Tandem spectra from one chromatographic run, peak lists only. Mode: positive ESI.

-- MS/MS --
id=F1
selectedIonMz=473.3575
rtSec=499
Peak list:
mz = 90.976 | ab = 341
mz = 108.092 | ab = 95
mz = 115.115 | ab = 487
mz = 116.112 | ab = 348
mz = 117.092 | ab = 999
mz = 118.098 | ab = 348
mz = 119.126 | ab = 107
mz = 132.990 | ab = 253
mz = 173.158 | ab = 443
mz = 175.136 | ab = 841
mz = 184.885 | ab = 183
mz = 185.890 | ab = 247
mz = 266.927 | ab = 310
mz = 291.213 | ab = 114
mz = 302.225 | ab = 272
mz = 309.229 | ab = 278
mz = 334.819 | ab = 183
mz = 337.107 | ab = 278
mz = 350.781 | ab = 190
mz = 375.179 | ab = 367
mz = 403.066 | ab = 259
mz = 407.293 | ab = 278
mz = 471.117 | ab = 247
mz = 471.322 | ab = 360

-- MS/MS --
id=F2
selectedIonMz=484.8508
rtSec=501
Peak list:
mz = 81.031 | ab = 575
mz = 101.095 | ab = 322
mz = 115.076 | ab = 424
mz = 115.112 | ab = 999
mz = 116.996 | ab = 278
mz = 117.092 | ab = 692
mz = 118.095 | ab = 268
mz = 135.096 | ab = 263
mz = 145.102 | ab = 278
mz = 173.113 | ab = 322
mz = 173.154 | ab = 911
mz = 175.134 | ab = 697
mz = 185.131 | ab = 361
mz = 191.128 | ab = 268
mz = 204.166 | ab = 312
mz = 210.091 | ab = 302
mz = 214.158 | ab = 366
mz = 231.195 | ab = 249
mz = 233.175 | ab = 400
mz = 235.181 | ab = 288
mz = 236.157 | ab = 370
mz = 255.158 | ab = 263
mz = 262.831 | ab = 288
mz = 290.247 | ab = 278
mz = 291.217 | ab = 249
mz = 407.353 | ab = 297
mz = 425.308 | ab = 268
mz = 445.311 | ab = 443

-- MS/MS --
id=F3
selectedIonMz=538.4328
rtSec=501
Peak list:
mz = 99.116 | ab = 382
mz = 113.137 | ab = 217
mz = 127.146 | ab = 257
mz = 133.088 | ab = 291
mz = 177.112 | ab = 245
mz = 184.897 | ab = 240
mz = 222.907 | ab = 223
mz = 228.894 | ab = 263
mz = 244.869 | ab = 205
mz = 267.138 | ab = 354
mz = 270.021 | ab = 171
mz = 276.832 | ab = 280
mz = 277.829 | ab = 377
mz = 284.173 | ab = 228
mz = 299.288 | ab = 257
mz = 299.790 | ab = 274
mz = 300.303 | ab = 228
mz = 357.714 | ab = 183
mz = 369.839 | ab = 251
mz = 389.856 | ab = 188
mz = 420.770 | ab = 400
mz = 432.836 | ab = 325
mz = 453.749 | ab = 325
mz = 493.421 | ab = 377
mz = 494.413 | ab = 171
mz = 495.461 | ab = 183
mz = 521.435 | ab = 291
mz = 538.433 | ab = 999

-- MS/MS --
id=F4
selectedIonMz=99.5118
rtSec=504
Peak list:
mz = 99.039 | ab = 741
mz = 99.510 | ab = 999
mz = 99.526 | ab = 983

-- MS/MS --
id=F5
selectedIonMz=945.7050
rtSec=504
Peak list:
mz = 115.114 | ab = 535
mz = 116.115 | ab = 335
mz = 117.091 | ab = 321
mz = 140.069 | ab = 278
mz = 173.153 | ab = 657
mz = 220.854 | ab = 300
mz = 225.043 | ab = 435
mz = 226.952 | ab = 371
mz = 231.197 | ab = 285
mz = 233.186 | ab = 414
mz = 302.806 | ab = 414
mz = 346.786 | ab = 400
mz = 468.815 | ab = 314
mz = 486.676 | ab = 278
mz = 522.647 | ab = 364
mz = 562.631 | ab = 300
mz = 589.071 | ab = 357
mz = 634.981 | ab = 357
mz = 710.381 | ab = 307
mz = 738.524 | ab = 314
mz = 744.945 | ab = 314
mz = 777.190 | ab = 450
mz = 799.493 | ab = 278
mz = 864.936 | ab = 328
mz = 943.659 | ab = 321
mz = 943.992 | ab = 999
mz = 944.086 | ab = 364
mz = 945.695 | ab = 400

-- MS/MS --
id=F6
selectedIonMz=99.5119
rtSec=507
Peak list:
mz = 79.168 | ab = 105
mz = 91.921 | ab = 105
mz = 99.514 | ab = 999

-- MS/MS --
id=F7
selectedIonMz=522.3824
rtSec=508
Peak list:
mz = 87.043 | ab = 662
mz = 101.101 | ab = 683
mz = 115.080 | ab = 747
mz = 115.111 | ab = 999
mz = 117.092 | ab = 547
mz = 140.065 | ab = 725
mz = 141.163 | ab = 599
mz = 174.164 | ab = 620
mz = 175.134 | ab = 631
mz = 186.123 | ab = 736
mz = 191.161 | ab = 589
mz = 192.016 | ab = 547
mz = 214.156 | ab = 999
mz = 235.153 | ab = 747
mz = 243.172 | ab = 662
mz = 252.278 | ab = 841
mz = 270.221 | ab = 610
mz = 272.211 | ab = 547
mz = 301.224 | ab = 662
mz = 330.743 | ab = 915
mz = 371.243 | ab = 610
mz = 381.337 | ab = 599
mz = 387.273 | ab = 704
mz = 429.789 | ab = 558
mz = 457.155 | ab = 558
mz = 513.371 | ab = 568
mz = 515.365 | ab = 568
mz = 519.802 | ab = 725

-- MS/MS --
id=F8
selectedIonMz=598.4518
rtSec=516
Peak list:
mz = 82.030 | ab = 599
mz = 99.082 | ab = 999
mz = 101.101 | ab = 786
mz = 157.985 | ab = 653
mz = 159.129 | ab = 653
mz = 206.136 | ab = 786
mz = 215.165 | ab = 853
mz = 226.956 | ab = 706
mz = 234.182 | ab = 586
mz = 235.177 | ab = 679
mz = 246.118 | ab = 679
mz = 246.936 | ab = 613
mz = 249.259 | ab = 719
mz = 253.195 | ab = 839
mz = 261.711 | ab = 639
mz = 267.896 | ab = 959
mz = 273.202 | ab = 813
mz = 291.223 | ab = 746
mz = 291.722 | ab = 639
mz = 301.089 | ab = 626
mz = 319.744 | ab = 679
mz = 346.793 | ab = 639
mz = 357.146 | ab = 693
mz = 364.946 | ab = 799
mz = 396.834 | ab = 719
mz = 497.139 | ab = 719
mz = 524.394 | ab = 679
mz = 541.303 | ab = 639

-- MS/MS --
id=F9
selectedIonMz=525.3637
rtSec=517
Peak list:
mz = 80.954 | ab = 313
mz = 99.084 | ab = 384
mz = 115.112 | ab = 367
mz = 117.091 | ab = 999
mz = 173.154 | ab = 579
mz = 175.128 | ab = 278
mz = 184.214 | ab = 266
mz = 186.129 | ab = 266
mz = 214.153 | ab = 313
mz = 216.929 | ab = 260
mz = 219.121 | ab = 254
mz = 231.204 | ab = 266
mz = 233.181 | ab = 284
mz = 243.177 | ab = 313
mz = 254.887 | ab = 290
mz = 272.195 | ab = 337
mz = 311.232 | ab = 331
mz = 312.218 | ab = 308
mz = 370.270 | ab = 455
mz = 381.328 | ab = 408
mz = 397.789 | ab = 331
mz = 435.782 | ab = 278
mz = 448.316 | ab = 331
mz = 457.398 | ab = 390
mz = 497.392 | ab = 313
mz = 514.689 | ab = 308
mz = 516.228 | ab = 301
mz = 519.390 | ab = 479

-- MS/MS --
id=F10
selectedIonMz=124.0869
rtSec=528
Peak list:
mz = 121.959 | ab = 303
mz = 124.087 | ab = 999

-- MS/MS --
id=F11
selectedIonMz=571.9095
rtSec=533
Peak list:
mz = 115.113 | ab = 999
mz = 116.117 | ab = 351
mz = 117.091 | ab = 702
mz = 118.093 | ab = 337
mz = 118.110 | ab = 192
mz = 173.154 | ab = 866
mz = 174.143 | ab = 209
mz = 175.137 | ab = 215
mz = 185.139 | ab = 207
mz = 214.154 | ab = 357
mz = 217.081 | ab = 209
mz = 226.952 | ab = 170
mz = 231.191 | ab = 209
mz = 233.175 | ab = 546
mz = 241.190 | ab = 190
mz = 249.171 | ab = 178
mz = 269.721 | ab = 184
mz = 291.219 | ab = 224
mz = 298.734 | ab = 164
mz = 347.326 | ab = 173
mz = 349.262 | ab = 184
mz = 353.806 | ab = 204
mz = 405.323 | ab = 167
mz = 437.039 | ab = 164
mz = 442.864 | ab = 178
mz = 526.864 | ab = 173
mz = 540.729 | ab = 167
mz = 546.021 | ab = 167

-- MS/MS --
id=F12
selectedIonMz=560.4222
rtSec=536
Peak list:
mz = 78.888 | ab = 415
mz = 90.925 | ab = 449
mz = 101.095 | ab = 525
mz = 115.114 | ab = 618
mz = 117.092 | ab = 999
mz = 118.089 | ab = 423
mz = 133.086 | ab = 423
mz = 135.101 | ab = 423
mz = 152.154 | ab = 559
mz = 158.964 | ab = 703
mz = 173.152 | ab = 432
mz = 175.134 | ab = 965
mz = 176.142 | ab = 474
mz = 185.890 | ab = 415
mz = 206.902 | ab = 466
mz = 232.188 | ab = 406
mz = 233.184 | ab = 847
mz = 269.245 | ab = 406
mz = 286.265 | ab = 381
mz = 292.225 | ab = 466
mz = 296.793 | ab = 559
mz = 324.802 | ab = 423
mz = 425.334 | ab = 449
mz = 445.765 | ab = 423
mz = 464.693 | ab = 618
mz = 465.327 | ab = 390
mz = 465.362 | ab = 398
mz = 524.490 | ab = 432

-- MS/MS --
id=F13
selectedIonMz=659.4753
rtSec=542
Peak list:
mz = 81.032 | ab = 806
mz = 99.081 | ab = 851
mz = 101.101 | ab = 930
mz = 117.089 | ab = 999
mz = 158.959 | ab = 613
mz = 172.116 | ab = 704
mz = 173.038 | ab = 670
mz = 235.158 | ab = 783
mz = 252.894 | ab = 749
mz = 269.059 | ab = 681
mz = 270.901 | ab = 817
mz = 281.249 | ab = 670
mz = 291.222 | ab = 783
mz = 293.699 | ab = 590
mz = 298.735 | ab = 613
mz = 320.866 | ab = 579
mz = 331.246 | ab = 590
mz = 344.776 | ab = 647
mz = 349.257 | ab = 590
mz = 351.735 | ab = 590
mz = 352.907 | ab = 635
mz = 383.143 | ab = 647
mz = 406.800 | ab = 590
mz = 476.344 | ab = 670
mz = 590.453 | ab = 749
mz = 606.320 | ab = 590
mz = 656.486 | ab = 749
mz = 656.998 | ab = 897

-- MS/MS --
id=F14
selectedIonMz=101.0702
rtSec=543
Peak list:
mz = 79.069 | ab = 386
mz = 101.072 | ab = 999

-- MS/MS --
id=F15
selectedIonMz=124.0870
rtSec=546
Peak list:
mz = 86.299 | ab = 242
mz = 124.086 | ab = 999

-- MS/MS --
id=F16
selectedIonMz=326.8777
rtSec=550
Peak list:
mz = 74.953 | ab = 302
mz = 90.975 | ab = 999
mz = 90.993 | ab = 323
mz = 158.963 | ab = 704
mz = 162.905 | ab = 244
mz = 190.896 | ab = 266
mz = 197.037 | ab = 402
mz = 208.871 | ab = 43
mz = 227.746 | ab = 43
mz = 242.814 | ab = 309
mz = 251.271 | ab = 338
mz = 260.948 | ab = 417
mz = 262.901 | ab = 165
mz = 263.885 | ab = 323
mz = 267.102 | ab = 352
mz = 279.913 | ab = 180
mz = 310.267 | ab = 388
mz = 325.263 | ab = 216

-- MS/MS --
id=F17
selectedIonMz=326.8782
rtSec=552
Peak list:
mz = 90.975 | ab = 789
mz = 158.965 | ab = 999
mz = 181.919 | ab = 363
mz = 208.911 | ab = 369
mz = 244.894 | ab = 356
mz = 245.037 | ab = 223
mz = 250.919 | ab = 191
mz = 261.894 | ab = 318
mz = 263.892 | ab = 191
mz = 279.913 | ab = 426
mz = 280.965 | ab = 204
mz = 288.823 | ab = 229
mz = 294.923 | ab = 229
mz = 297.958 | ab = 235
mz = 312.172 | ab = 172
mz = 318.271 | ab = 38

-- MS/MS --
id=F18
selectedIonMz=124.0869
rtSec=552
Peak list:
mz = 88.964 | ab = 17
mz = 124.088 | ab = 999

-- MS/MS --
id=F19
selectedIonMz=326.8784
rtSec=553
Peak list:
mz = 90.976 | ab = 586
mz = 97.948 | ab = 55
mz = 128.100 | ab = 376
mz = 138.042 | ab = 55
mz = 158.975 | ab = 495
mz = 160.006 | ab = 449
mz = 162.062 | ab = 550
mz = 162.902 | ab = 467
mz = 191.029 | ab = 330
mz = 191.070 | ab = 568
mz = 202.904 | ab = 275
mz = 212.884 | ab = 440
mz = 233.152 | ab = 412
mz = 245.875 | ab = 403
mz = 261.148 | ab = 440
mz = 261.894 | ab = 999
mz = 264.031 | ab = 247
mz = 279.903 | ab = 348
mz = 282.263 | ab = 449
mz = 282.844 | ab = 376
mz = 304.687 | ab = 348
mz = 325.260 | ab = 440

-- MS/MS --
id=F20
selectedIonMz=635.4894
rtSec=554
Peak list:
mz = 115.112 | ab = 718
mz = 117.091 | ab = 424
mz = 173.154 | ab = 828
mz = 174.161 | ab = 187
mz = 214.152 | ab = 398
mz = 230.917 | ab = 202
mz = 231.192 | ab = 187
mz = 233.178 | ab = 379
mz = 241.203 | ab = 228
mz = 243.177 | ab = 401
mz = 254.823 | ab = 199
mz = 261.714 | ab = 228
mz = 269.716 | ab = 209
mz = 270.227 | ab = 256
mz = 272.201 | ab = 209
mz = 272.940 | ab = 199
mz = 298.740 | ab = 348
mz = 301.219 | ab = 218
mz = 307.749 | ab = 234
mz = 319.734 | ab = 221
mz = 339.239 | ab = 237
mz = 350.811 | ab = 190
mz = 354.260 | ab = 199
mz = 549.101 | ab = 196
mz = 627.475 | ab = 272
mz = 628.472 | ab = 266
mz = 630.472 | ab = 269
mz = 635.486 | ab = 999

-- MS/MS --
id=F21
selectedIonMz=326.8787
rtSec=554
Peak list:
mz = 90.976 | ab = 999
mz = 90.989 | ab = 280
mz = 108.106 | ab = 37
mz = 117.089 | ab = 372
mz = 158.966 | ab = 755
mz = 160.905 | ab = 305
mz = 184.891 | ab = 292
mz = 190.817 | ab = 158
mz = 206.908 | ab = 225
mz = 208.911 | ab = 250
mz = 216.923 | ab = 195
mz = 232.909 | ab = 317
mz = 234.894 | ab = 231
mz = 235.898 | ab = 317
mz = 236.952 | ab = 250
mz = 244.888 | ab = 262
mz = 252.098 | ab = 37
mz = 253.910 | ab = 286
mz = 268.961 | ab = 384
mz = 284.914 | ab = 299
mz = 285.875 | ab = 201
mz = 288.861 | ab = 299
mz = 293.174 | ab = 225
mz = 304.684 | ab = 37
mz = 309.240 | ab = 225
mz = 322.117 | ab = 256

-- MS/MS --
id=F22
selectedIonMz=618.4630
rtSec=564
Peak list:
mz = 101.101 | ab = 669
mz = 115.077 | ab = 491
mz = 115.113 | ab = 999
mz = 116.114 | ab = 419
mz = 117.090 | ab = 628
mz = 119.100 | ab = 395
mz = 133.088 | ab = 411
mz = 140.076 | ab = 395
mz = 173.155 | ab = 862
mz = 174.142 | ab = 379
mz = 175.134 | ab = 758
mz = 176.139 | ab = 379
mz = 177.016 | ab = 443
mz = 206.172 | ab = 443
mz = 216.924 | ab = 637
mz = 219.919 | ab = 411
mz = 231.198 | ab = 379
mz = 233.173 | ab = 459
mz = 323.037 | ab = 677
mz = 325.798 | ab = 387
mz = 334.828 | ab = 572
mz = 383.834 | ab = 419
mz = 394.860 | ab = 419
mz = 406.779 | ab = 419
mz = 414.785 | ab = 491
mz = 486.348 | ab = 387
mz = 549.659 | ab = 395
mz = 615.596 | ab = 419

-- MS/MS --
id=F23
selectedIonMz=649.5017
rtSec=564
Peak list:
mz = 75.990 | ab = 540
mz = 99.082 | ab = 459
mz = 101.073 | ab = 581
mz = 117.086 | ab = 459
mz = 117.110 | ab = 491
mz = 125.976 | ab = 483
mz = 160.978 | ab = 450
mz = 164.923 | ab = 442
mz = 173.154 | ab = 999
mz = 197.115 | ab = 442
mz = 231.190 | ab = 606
mz = 232.908 | ab = 442
mz = 233.175 | ab = 573
mz = 235.763 | ab = 508
mz = 242.928 | ab = 426
mz = 249.049 | ab = 442
mz = 272.700 | ab = 434
mz = 309.225 | ab = 459
mz = 312.822 | ab = 459
mz = 314.759 | ab = 516
mz = 335.041 | ab = 573
mz = 352.805 | ab = 450
mz = 488.898 | ab = 475
mz = 637.443 | ab = 450
mz = 638.935 | ab = 426
mz = 646.419 | ab = 573
mz = 646.970 | ab = 434
mz = 647.431 | ab = 712

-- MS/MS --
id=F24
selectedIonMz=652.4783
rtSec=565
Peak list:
mz = 115.115 | ab = 466
mz = 116.116 | ab = 504
mz = 117.116 | ab = 990
mz = 160.950 | ab = 523
mz = 170.965 | ab = 647
mz = 173.154 | ab = 999
mz = 175.132 | ab = 428
mz = 190.900 | ab = 581
mz = 231.201 | ab = 504
mz = 243.949 | ab = 438
mz = 249.061 | ab = 485
mz = 264.863 | ab = 523
mz = 269.701 | ab = 676
mz = 282.814 | ab = 466
mz = 284.850 | ab = 438
mz = 284.911 | ab = 523
mz = 307.250 | ab = 428
mz = 310.772 | ab = 637
mz = 336.264 | ab = 466
mz = 420.886 | ab = 495
mz = 444.744 | ab = 457
mz = 574.052 | ab = 542
mz = 640.987 | ab = 618
mz = 646.436 | ab = 561
mz = 648.933 | ab = 466
mz = 649.512 | ab = 542
mz = 649.981 | ab = 447
mz = 652.475 | ab = 447

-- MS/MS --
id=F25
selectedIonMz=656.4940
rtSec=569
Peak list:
mz = 101.057 | ab = 353
mz = 102.097 | ab = 287
mz = 102.131 | ab = 365
mz = 115.113 | ab = 329
mz = 117.092 | ab = 473
mz = 120.984 | ab = 335
mz = 123.119 | ab = 401
mz = 140.069 | ab = 347
mz = 150.937 | ab = 341
mz = 163.904 | ab = 347
mz = 173.154 | ab = 999
mz = 218.912 | ab = 317
mz = 226.962 | ab = 389
mz = 231.204 | ab = 359
mz = 232.199 | ab = 311
mz = 269.721 | ab = 353
mz = 272.198 | ab = 395
mz = 281.241 | ab = 365
mz = 289.246 | ab = 413
mz = 295.093 | ab = 425
mz = 317.856 | ab = 287
mz = 327.987 | ab = 281
mz = 366.299 | ab = 383
mz = 396.204 | ab = 359
mz = 405.326 | ab = 293
mz = 407.293 | ab = 353
mz = 420.897 | ab = 371
mz = 540.411 | ab = 335

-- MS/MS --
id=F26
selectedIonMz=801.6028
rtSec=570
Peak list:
mz = 101.098 | ab = 375
mz = 115.114 | ab = 999
mz = 173.155 | ab = 755
mz = 174.159 | ab = 413
mz = 175.134 | ab = 630
mz = 195.150 | ab = 380
mz = 214.161 | ab = 358
mz = 221.233 | ab = 348
mz = 226.947 | ab = 456
mz = 231.194 | ab = 836
mz = 233.176 | ab = 559
mz = 241.197 | ab = 739
mz = 261.206 | ab = 364
mz = 272.215 | ab = 440
mz = 278.734 | ab = 391
mz = 284.806 | ab = 380
mz = 294.186 | ab = 391
mz = 298.735 | ab = 326
mz = 301.214 | ab = 331
mz = 307.748 | ab = 375
mz = 323.907 | ab = 434
mz = 327.766 | ab = 342
mz = 330.241 | ab = 380
mz = 413.814 | ab = 342
mz = 465.375 | ab = 364
mz = 493.759 | ab = 375
mz = 549.884 | ab = 418
mz = 799.602 | ab = 391

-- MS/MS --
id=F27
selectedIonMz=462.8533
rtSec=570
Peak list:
mz = 90.977 | ab = 428
mz = 102.067 | ab = 159
mz = 135.119 | ab = 333
mz = 158.965 | ab = 547
mz = 184.889 | ab = 389
mz = 200.859 | ab = 301
mz = 214.913 | ab = 48
mz = 223.088 | ab = 389
mz = 223.121 | ab = 491
mz = 226.954 | ab = 999
mz = 240.851 | ab = 301
mz = 242.848 | ab = 174
mz = 242.932 | ab = 571
mz = 246.193 | ab = 190
mz = 252.885 | ab = 452
mz = 261.068 | ab = 333
mz = 265.196 | ab = 833
mz = 283.152 | ab = 428
mz = 294.937 | ab = 531
mz = 295.090 | ab = 270
mz = 324.852 | ab = 341
mz = 344.775 | ab = 380
mz = 348.855 | ab = 341
mz = 390.154 | ab = 293
mz = 415.758 | ab = 293
mz = 432.753 | ab = 349
mz = 443.183 | ab = 444
mz = 461.258 | ab = 270

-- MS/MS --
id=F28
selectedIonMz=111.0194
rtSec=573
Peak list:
mz = 99.512 | ab = 999
mz = 108.516 | ab = 889

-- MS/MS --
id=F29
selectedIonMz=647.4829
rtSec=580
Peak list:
mz = 80.903 | ab = 504
mz = 80.950 | ab = 605
mz = 105.984 | ab = 440
mz = 112.997 | ab = 431
mz = 115.114 | ab = 999
mz = 173.154 | ab = 458
mz = 175.086 | ab = 559
mz = 175.141 | ab = 449
mz = 184.891 | ab = 449
mz = 200.949 | ab = 651
mz = 216.925 | ab = 559
mz = 232.205 | ab = 449
mz = 251.183 | ab = 578
mz = 302.865 | ab = 431
mz = 307.260 | ab = 532
mz = 309.239 | ab = 623
mz = 320.874 | ab = 605
mz = 328.855 | ab = 504
mz = 329.244 | ab = 467
mz = 344.871 | ab = 477
mz = 350.814 | ab = 440
mz = 389.169 | ab = 550
mz = 400.839 | ab = 467
mz = 405.289 | ab = 458
mz = 478.815 | ab = 578
mz = 479.733 | ab = 431
mz = 577.429 | ab = 495
mz = 645.479 | ab = 513

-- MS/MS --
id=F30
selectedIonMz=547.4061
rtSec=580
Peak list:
mz = 90.974 | ab = 496
mz = 99.081 | ab = 455
mz = 115.111 | ab = 999
mz = 117.090 | ab = 386
mz = 157.122 | ab = 441
mz = 173.155 | ab = 393
mz = 175.038 | ab = 413
mz = 185.143 | ab = 544
mz = 226.156 | ab = 379
mz = 231.208 | ab = 551
mz = 233.173 | ab = 551
mz = 250.261 | ab = 379
mz = 272.193 | ab = 407
mz = 273.199 | ab = 565
mz = 297.824 | ab = 379
mz = 298.741 | ab = 420
mz = 301.221 | ab = 606
mz = 302.813 | ab = 407
mz = 310.219 | ab = 448
mz = 328.256 | ab = 393
mz = 331.264 | ab = 510
mz = 338.737 | ab = 420
mz = 423.343 | ab = 413
mz = 427.315 | ab = 379
mz = 462.834 | ab = 407
mz = 478.754 | ab = 503
mz = 494.333 | ab = 379
mz = 545.367 | ab = 441

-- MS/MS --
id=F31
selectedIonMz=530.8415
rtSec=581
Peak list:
mz = 82.942 | ab = 472
mz = 129.090 | ab = 488
mz = 146.910 | ab = 315
mz = 158.965 | ab = 417
mz = 174.951 | ab = 346
mz = 184.886 | ab = 165
mz = 190.919 | ab = 118
mz = 200.946 | ab = 260
mz = 216.925 | ab = 197
mz = 226.953 | ab = 999
mz = 232.039 | ab = 417
mz = 264.927 | ab = 488
mz = 294.933 | ab = 268
mz = 295.937 | ab = 315
mz = 296.095 | ab = 236
mz = 296.998 | ab = 338
mz = 302.827 | ab = 244
mz = 328.880 | ab = 346
mz = 362.930 | ab = 275
mz = 366.018 | ab = 197
mz = 394.888 | ab = 338
mz = 398.367 | ab = 283
mz = 442.860 | ab = 401
mz = 460.767 | ab = 393
mz = 485.791 | ab = 307
mz = 487.822 | ab = 228
mz = 509.735 | ab = 283
mz = 516.733 | ab = 425

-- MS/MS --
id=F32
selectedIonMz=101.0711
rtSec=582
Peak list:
mz = 88.171 | ab = 465
mz = 101.071 | ab = 999

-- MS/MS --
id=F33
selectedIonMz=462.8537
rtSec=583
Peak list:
mz = 80.948 | ab = 226
mz = 90.977 | ab = 690
mz = 107.143 | ab = 285
mz = 107.970 | ab = 135
mz = 140.069 | ab = 190
mz = 158.963 | ab = 321
mz = 176.979 | ab = 222
mz = 184.889 | ab = 190
mz = 195.103 | ab = 127
mz = 195.128 | ab = 163
mz = 210.028 | ab = 190
mz = 226.951 | ab = 999
mz = 234.921 | ab = 147
mz = 239.145 | ab = 222
mz = 258.946 | ab = 155
mz = 262.100 | ab = 151
mz = 276.901 | ab = 186
mz = 285.814 | ab = 218
mz = 319.155 | ab = 254
mz = 326.911 | ab = 127
mz = 331.058 | ab = 119
mz = 337.107 | ab = 182
mz = 378.834 | ab = 186
mz = 383.682 | ab = 143
mz = 392.773 | ab = 170
mz = 394.169 | ab = 206
mz = 416.398 | ab = 190
mz = 417.852 | ab = 190

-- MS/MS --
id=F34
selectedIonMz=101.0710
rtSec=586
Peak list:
mz = 100.508 | ab = 782
mz = 101.072 | ab = 999

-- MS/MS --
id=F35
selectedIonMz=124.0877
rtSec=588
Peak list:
mz = 91.041 | ab = 118
mz = 124.087 | ab = 999

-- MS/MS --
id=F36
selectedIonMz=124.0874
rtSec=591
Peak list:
mz = 123.104 | ab = 108
mz = 123.963 | ab = 131
mz = 124.038 | ab = 98
mz = 124.087 | ab = 999

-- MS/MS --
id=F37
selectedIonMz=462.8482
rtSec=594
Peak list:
mz = 82.985 | ab = 262
mz = 113.135 | ab = 383
mz = 117.093 | ab = 503
mz = 158.964 | ab = 808
mz = 159.122 | ab = 106
mz = 159.142 | ab = 78
mz = 160.938 | ab = 71
mz = 184.886 | ab = 397
mz = 190.022 | ab = 411
mz = 214.156 | ab = 439
mz = 226.953 | ab = 999
mz = 248.971 | ab = 354
mz = 256.963 | ab = 361
mz = 272.149 | ab = 298
mz = 294.940 | ab = 482
mz = 330.913 | ab = 361
mz = 333.057 | ab = 305
mz = 392.194 | ab = 227
mz = 392.880 | ab = 42
mz = 397.281 | ab = 227
mz = 402.852 | ab = 227
mz = 414.777 | ab = 305
mz = 438.729 | ab = 333
mz = 447.398 | ab = 227
mz = 448.404 | ab = 227

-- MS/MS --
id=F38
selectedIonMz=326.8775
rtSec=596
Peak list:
mz = 90.978 | ab = 71
mz = 91.120 | ab = 171
mz = 125.098 | ab = 421
mz = 158.964 | ab = 999
mz = 167.042 | ab = 392
mz = 176.874 | ab = 435
mz = 190.900 | ab = 407
mz = 200.865 | ab = 350
mz = 202.092 | ab = 157
mz = 233.902 | ab = 257
mz = 235.895 | ab = 371
mz = 246.902 | ab = 278
mz = 256.868 | ab = 235
mz = 279.225 | ab = 300
mz = 280.912 | ab = 350
mz = 281.899 | ab = 392
mz = 284.921 | ab = 214
mz = 286.036 | ab = 43
mz = 312.787 | ab = 43

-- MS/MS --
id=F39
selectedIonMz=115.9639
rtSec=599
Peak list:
mz = 97.969 | ab = 532
mz = 97.993 | ab = 394
mz = 113.965 | ab = 358
mz = 115.963 | ab = 999

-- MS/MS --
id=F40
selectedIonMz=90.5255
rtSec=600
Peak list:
mz = 79.017 | ab = 450
mz = 79.061 | ab = 29
mz = 79.893 | ab = 32
mz = 80.035 | ab = 89
mz = 87.004 | ab = 293
mz = 88.002 | ab = 77
mz = 88.023 | ab = 999

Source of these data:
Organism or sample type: Homo sapiens
MS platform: maXis
Time: week 9
Treatment: personal products resumed
Method: C18 positive ESI, maXis Q-TOF
Material: skin swab, Armpit
Clinical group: healthy
Title: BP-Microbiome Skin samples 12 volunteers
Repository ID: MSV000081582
